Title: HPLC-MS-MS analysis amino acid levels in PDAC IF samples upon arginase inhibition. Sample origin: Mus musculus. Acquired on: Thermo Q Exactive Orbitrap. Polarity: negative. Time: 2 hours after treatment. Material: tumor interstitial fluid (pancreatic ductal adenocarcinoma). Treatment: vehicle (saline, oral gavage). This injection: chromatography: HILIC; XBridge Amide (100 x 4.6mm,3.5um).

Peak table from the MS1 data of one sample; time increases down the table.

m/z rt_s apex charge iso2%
61.018 295 2.4e6 - -
243.899 296 4.8e6 - -
146.966 296 3.5e6 - -
245.895 296 1.8e6 1 13
134.895 298 1.3e7 - -
236.005 298 6.2e6 1 2
136.892 298 4.4e6 - -
162.940 298 1.5e6 - -
135.895 298 1.4e6 1 30
254.982 299 3.7e6 1 3
61.988 301 1.4e7 - -
129.020 302 1.4e6 - -
155.002 302 1.3e6 - -
416.023 302 1.0e6 1 -
116.929 302 9.0e5 - -
165.092 304 1.1e6 1 -
265.075 304 1.1e6 1 3
213.150 305 1.7e6 1 -
129.056 307 3.2e7 1 1
385.200 307 2.8e7 1 6
187.134 307 2.9e6 1 -
297.135 307 1.3e6 1 -
357.156 307 1.1e6 1 -
248.080 307 1.1e6 2 -
188.952 307 1.0e6 - -
351.218 308 5.0e6 1 2
134.895 312 3.8e6 - -
133.992 314 1.9e6 1 4
171.103 314 1.4e6 1 -
135.012 315 1.4e7 1 4
285.182 315 5.1e6 1 1
261.138 317 8.2e6 1 32
60.017 317 3.6e6 1 -
89.025 317 2.6e6 - -
128.035 317 1.5e6 - -
119.035 318 3.6e6 - -
254.982 322 1.1e6 1 4
89.025 324 2.7e6 - -
115.040 325 5.7e6 1 1
149.061 325 1.1e6 1 -
289.057 325 1.0e6 1 -
65.014 327 4.1e6 - -
89.025 327 2.7e6 - -
242.176 328 9.8e5 1 -
125.036 330 9.6e6 1 -
374.222 330 2.7e6 1 29
135.045 331 4.7e6 1 -
159.103 339 1.7e6 1 -
383.244 340 1.1e6 1 3
60.017 344 3.2e6 - -
487.306 347 8.3e6 1 30
277.060 350 6.6e6 1 31
241.083 350 2.2e6 1 -
301.104 350 1.7e6 1 -
80.917 350 7.7e5 - -
121.030 354 1.8e6 1 -
80.917 356 9.4e6 - -
321.010 356 3.2e6 1 96
111.020 357 6.7e7 1 -
78.919 357 8.8e6 - -
78.919 360 1.0e7 - -
252.935 362 6.6e6 1 100
89.025 366 4.4e6 - -
128.035 366 1.6e6 - -
155.002 366 1.5e6 - -
116.072 366 1.3e6 - -
134.895 366 8.2e5 - -
465.167 368 1.3e7 1 3
60.017 368 3.6e6 - -
369.229 368 1.6e6 1 2
306.994 368 1.5e6 1 100
227.067 369 1.5e6 1 -
287.089 369 8.5e5 1 -
263.044 370 8.5e6 1 31
89.025 370 6.2e6 - -
155.002 370 1.4e6 - -
88.041 372 1.3e6 - -
116.072 372 1.3e6 - -
87.009 375 1.9e6 - -
83.025 376 9.6e5 - -
117.056 378 1.2e7 1 -
131.071 378 2.2e6 1 -
291.072 378 1.1e6 1 -
208.986 379 2.8e7 1 33
89.025 379 6.6e6 - -
178.051 379 2.6e6 1 -
61.988 379 2.6e6 - -
111.009 379 1.6e6 - -
88.012 379 7.7e5 - -
261.025 381 7.7e6 1 1
85.030 381 1.1e6 - -
142.999 382 1.8e7 1 1
173.009 382 1.4e7 1 1
279.036 382 5.0e6 1 2
60.017 382 3.9e6 - -
130.087 382 2.5e6 - -
128.035 382 1.7e6 - -
191.020 382 1.5e6 1 -
278.052 382 9.5e5 1 -
99.009 383 4.7e6 1 1
